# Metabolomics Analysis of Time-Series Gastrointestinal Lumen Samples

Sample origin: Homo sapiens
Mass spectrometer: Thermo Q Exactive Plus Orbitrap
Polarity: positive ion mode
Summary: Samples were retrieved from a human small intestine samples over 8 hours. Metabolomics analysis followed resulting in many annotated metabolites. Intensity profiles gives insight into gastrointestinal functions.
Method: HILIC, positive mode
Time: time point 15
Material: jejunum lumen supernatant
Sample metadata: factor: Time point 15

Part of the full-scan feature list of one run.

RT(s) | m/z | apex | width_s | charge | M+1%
436 | 139.124 | 2.5e6 | 2 | - | -
436 | 206.136 | 3.8e5 | 3 | - | -
436 | 214.030 | 3.7e5 | 4 | - | -
437 | 85.029 | 2.6e5 | 3 | - | -
438 | 176.140 | 2.6e5 | 4 | - | -
438 | 113.108 | 2.5e6 | 7 | - | -
438 | 236.150 | 2.1e6 | 3 | 1 | 12
438 | 126.137 | 1.2e6 | 3 | - | -
438 | 185.196 | 8.4e5 | 3 | - | -
438 | 163.133 | 7.9e5 | 37 | - | -
438 | 128.140 | 5.4e5 | 3 | - | -
438 | 149.125 | 3.9e5 | 3 | - | -
438 | 176.066 | 2.9e5 | 3 | - | -
438 | 64.103 | 2.8e5 | 2 | - | -
439 | 313.122 | 2.6e5 | 2 | - | -
439 | 141.159 | 1.0e6 | 3 | - | -
439 | 95.153 | 4.9e5 | 3 | - | -
439 | 196.098 | 4.5e5 | 3 | - | -
439 | 186.129 | 2.6e5 | 3 | - | -
440 | 115.087 | 7.9e5 | 2 | - | -
440 | 429.272 | 3.1e5 | 2 | - | -
440 | 238.108 | 1.2e6 | 3 | 1 | 12
440 | 228.124 | 4.5e5 | 6 | 1 | 16
441 | 284.100 | 8.1e5 | 3 | - | -
441 | 214.035 | 4.3e5 | 12 | - | -
441 | 152.057 | 2.8e5 | 3 | - | -
441 | 118.065 | 1.9e6 | 8 | - | -
441 | 514.325 | 4.9e5 | 3 | 1 | 22
441 | 214.144 | 3.6e5 | 3 | - | -
441 | 536.307 | 3.3e5 | 3 | - | -
442 | 62.060 | 9.0e5 | 2 | - | -
442 | 560.309 | 4.6e5 | 4 | 1 | 35
442 | 230.159 | 4.3e5 | 6 | - | -
442 | 330.167 | 2.4e5 | 3 | - | -
443 | 396.214 | 6.3e5 | 3 | 1 | 19
443 | 249.128 | 2.5e5 | 2 | - | -
443 | 237.124 | 1.1e6 | 3 | 1 | 13
444 | 129.122 | 1.8e6 | 2 | 1 | 8
444 | 281.150 | 1.1e6 | 3 | 1 | 18
444 | 224.114 | 1.1e6 | 3 | 1 | 9
444 | 246.096 | 9.7e5 | 4 | 1 | 10
444 | 88.112 | 6.9e5 | 17 | - | -
444 | 276.135 | 3.1e5 | 3 | - | -
444 | 403.256 | 5.1e5 | 2 | - | -
444 | 214.030 | 3.7e5 | 5 | - | -
444 | 425.238 | 3.3e5 | 2 | - | -
445 | 112.095 | 4.0e5 | 21 | - | -
445 | 135.102 | 5.1e5 | 136 | - | -
446 | 115.123 | 1.7e6 | 7 | - | -
446 | 72.081 | 8.6e5 | 12 | - | -
446 | 251.139 | 2.4e5 | 3 | - | -
446 | 289.090 | 2.4e5 | 3 | - | -
447 | 102.128 | 1.6e6 | 17 | - | -
447 | 240.124 | 1.4e6 | 3 | 1 | 15
447 | 220.097 | 9.1e5 | 3 | 1 | 13
447 | 74.084 | 3.0e5 | 5 | - | -
447 | 87.092 | 2.6e5 | 25 | - | -
447 | 488.310 | 2.3e5 | 2 | - | -
447 | 113.108 | 2.5e6 | 13 | - | -
447 | 88.076 | 2.2e6 | 11 | - | -
447 | 118.065 | 2.0e6 | 5 | - | -
447 | 100.112 | 5.5e5 | 3 | 1 | 6
448 | 212.129 | 6.2e5 | 5 | - | -
449 | 366.156 | 8.1e5 | 3 | - | -
449 | 352.188 | 4.9e5 | 2 | 1 | 24
449 | 198.113 | 4.0e5 | 4 | 1 | 16
449 | 74.085 | 3.9e5 | 10 | - | -
449 | 74.099 | 6.4e5 | 4 | - | -
449 | 216.123 | 2.9e5 | 3 | - | -
450 | 217.155 | 1.8e6 | 3 | 1 | 13
450 | 72.081 | 8.8e5 | 11 | - | -
450 | 70.065 | 6.6e5 | 16 | - | -
450 | 214.144 | 3.1e5 | 12 | - | -
450 | 239.137 | 2.5e5 | 3 | - | -
450 | 100.112 | 5.7e5 | 9 | - | -
450 | 150.058 | 3.4e5 | 2 | - | -
451 | 75.100 | 2.5e6 | 5 | - | -
451 | 282.121 | 1.6e6 | 3 | 1 | 10
451 | 244.112 | 9.8e5 | 2 | 1 | 10
452 | 88.076 | 2.2e6 | 4 | - | -
452 | 295.166 | 1.7e6 | 2 | 1 | 19
452 | 276.135 | 8.4e5 | 2 | - | -
452 | 347.096 | 2.9e5 | 5 | - | -
452 | 150.059 | 2.5e6 | 2 | 1 | 6
452 | 133.032 | 4.5e5 | 3 | - | -
452 | 298.117 | 2.7e5 | 3 | - | -
452 | 194.023 | 2.7e5 | 3 | - | -
452 | 118.065 | 1.7e6 | 10 | - | -
452 | 160.037 | 1.2e6 | 3 | 1 | 8
452 | 157.103 | 3.6e5 | 2 | - | -
452 | 645.360 | 3.3e5 | 4 | 1 | 37
452 | 139.052 | 2.9e5 | 3 | - | -
453 | 623.378 | 6.6e5 | 4 | 1 | 35
453 | 141.082 | 4.4e5 | 3 | - | -
453 | 202.073 | 3.6e5 | 3 | - | -
453 | 160.097 | 8.6e5 | 3 | - | -
454 | 115.123 | 1.7e6 | 6 | - | -
454 | 407.117 | 5.6e5 | 3 | - | -
454 | 214.150 | 3.9e5 | 7 | - | -
454 | 214.147 | 4.5e5 | 11 | - | -
454 | 267.135 | 3.3e5 | 3 | - | -
454 | 167.082 | 2.4e5 | 3 | - | -
455 | 237.124 | 1.2e6 | 3 | 1 | 11
455 | 88.076 | 2.1e6 | 3 | - | -
456 | 433.238 | 3.3e5 | 3 | 1 | 21
457 | 86.060 | 3.3e5 | 3 | - | -
457 | 311.122 | 6.9e5 | 3 | 1 | 12
457 | 255.098 | 2.6e5 | 3 | - | -
458 | 187.108 | 1.6e6 | 3 | 1 | 8
458 | 88.076 | 2.1e6 | 6 | - | -
458 | 281.150 | 2.6e5 | 3 | - | -
459 | 70.065 | 1.3e6 | 4 | - | -
459 | 351.032 | 7.6e5 | 2 | 1 | 11
459 | 394.996 | 2.6e5 | 3 | - | -
460 | 194.118 | 1.9e6 | 16 | - | -
460 | 223.108 | 2.9e5 | 2 | - | -
461 | 118.065 | 1.7e6 | 6 | - | -
461 | 100.112 | 4.7e5 | 4 | - | -
461 | 267.135 | 2.8e5 | 4 | - | -
462 | 102.128 | 1.6e6 | 17 | - | -
462 | 315.039 | 8.7e5 | 3 | 1 | 13
462 | 309.031 | 3.7e5 | 2 | - | -
462 | 337.021 | 3.6e5 | 2 | - | -
462 | 140.017 | 2.5e5 | 3 | - | -
462 | 207.059 | 5.2e5 | 3 | - | -
463 | 70.065 | 1.9e6 | 1 | - | -
463 | 145.170 | 9.2e5 | 33 | - | -
463 | 246.096 | 8.4e5 | 4 | 1 | 8
463 | 117.139 | 7.2e5 | 19 | - | -
463 | 119.090 | 3.3e5 | 26 | - | -
463 | 224.114 | 2.5e5 | 3 | - | -
464 | 274.177 | 3.0e5 | 3 | - | -
464 | 115.123 | 1.8e6 | 8 | 1 | 9
464 | 88.112 | 7.6e5 | 71 | 1 | 5
465 | 117.139 | 8.0e5 | 2 | - | -
465 | 74.085 | 4.1e5 | 3 | - | -
465 | 180.050 | 1.4e6 | 14 | - | -
465 | 158.068 | 6.5e5 | 10 | - | -
465 | 156.150 | 4.9e5 | 17 | - | -
465 | 87.092 | 2.7e5 | 22 | - | -
466 | 70.065 | 2.3e6 | 4 | - | -
466 | 90.977 | 6.7e5 | 13 | - | -
466 | 190.098 | 5.2e5 | 3 | - | -
466 | 202.108 | 2.7e5 | 3 | - | -
466 | 118.065 | 1.5e6 | 5 | - | -
466 | 226.046 | 4.1e5 | 7 | - | -
466 | 160.097 | 3.7e5 | 3 | - | -
467 | 72.081 | 1.1e6 | 10 | - | -
467 | 215.140 | 6.2e5 | 6 | 1 | 12
468 | 64.016 | 1.0e6 | 2 | - | -
468 | 146.093 | 4.8e5 | 3 | - | -
469 | 70.065 | 2.2e6 | 5 | - | -
469 | 203.140 | 8.4e5 | 11 | 1 | 16
469 | 124.118 | 3.5e5 | 10 | - | -
469 | 74.108 | 2.8e5 | 4 | - | -
469 | 182.082 | 1.2e6 | 11 | 1 | 11
469 | 122.109 | 9.9e5 | 10 | - | -
469 | 233.150 | 5.3e5 | 11 | 1 | 7
469 | 260.161 | 2.5e5 | 7 | - | -
470 | 167.079 | 5.1e5 | 7 | - | -
470 | 140.069 | 5.0e5 | 12 | - | -
470 | 230.159 | 4.1e5 | 8 | - | -
470 | 160.035 | 2.9e5 | 6 | - | -
470 | 214.036 | 3.5e5 | 14 | - | -
470 | 237.124 | 3.0e5 | 8 | - | -
471 | 170.101 | 1.8e6 | 6 | 1 | 7
471 | 162.113 | 1.5e6 | 8 | 1 | 8
471 | 72.081 | 1.4e6 | 4 | - | -
471 | 162.051 | 7.5e5 | 7 | - | -
471 | 770.853 | 6.5e5 | 10 | - | -
471 | 77.109 | 6.3e5 | 10 | 1 | 6
471 | 211.106 | 5.3e5 | 8 | - | -
471 | 838.841 | 5.1e5 | 11 | - | -
471 | 306.076 | 4.4e5 | 10 | - | -
471 | 258.132 | 3.5e5 | 8 | - | -
471 | 146.118 | 3.1e5 | 7 | - | -
471 | 218.082 | 3.0e5 | 8 | - | -
471 | 804.846 | 2.6e5 | 8 | - | -
471 | 498.902 | 1.5e6 | 11 | 1 | 8
471 | 241.155 | 1.2e6 | 18 | 1 | 12
471 | 566.890 | 9.8e5 | 11 | 1 | 10
471 | 218.152 | 5.3e5 | 7 | 1 | 18
471 | 220.168 | 3.6e5 | 5 | - | -
471 | 238.088 | 2.8e5 | 7 | - | -
471 | 255.101 | 2.5e5 | 5 | - | -
472 | 634.878 | 7.9e5 | 11 | - | -
472 | 702.865 | 6.8e5 | 11 | - | -
472 | 222.113 | 4.5e5 | 8 | - | -
472 | 115.123 | 1.4e6 | 4 | - | -
472 | 304.060 | 3.5e5 | 3 | - | -
472 | 872.833 | 2.5e5 | 5 | - | -
473 | 72.081 | 1.5e6 | 2 | - | -
473 | 246.146 | 3.3e5 | 8 | - | -
473 | 668.872 | 3.2e5 | 6 | - | -
473 | 225.035 | 3.1e5 | 6 | - | -
473 | 189.124 | 9.3e5 | 9 | - | -
473 | 228.124 | 5.8e5 | 7 | - | -
473 | 266.161 | 4.9e5 | 8 | - | -
473 | 345.130 | 3.0e5 | 9 | - | -
473 | 173.079 | 2.9e5 | 11 | - | -
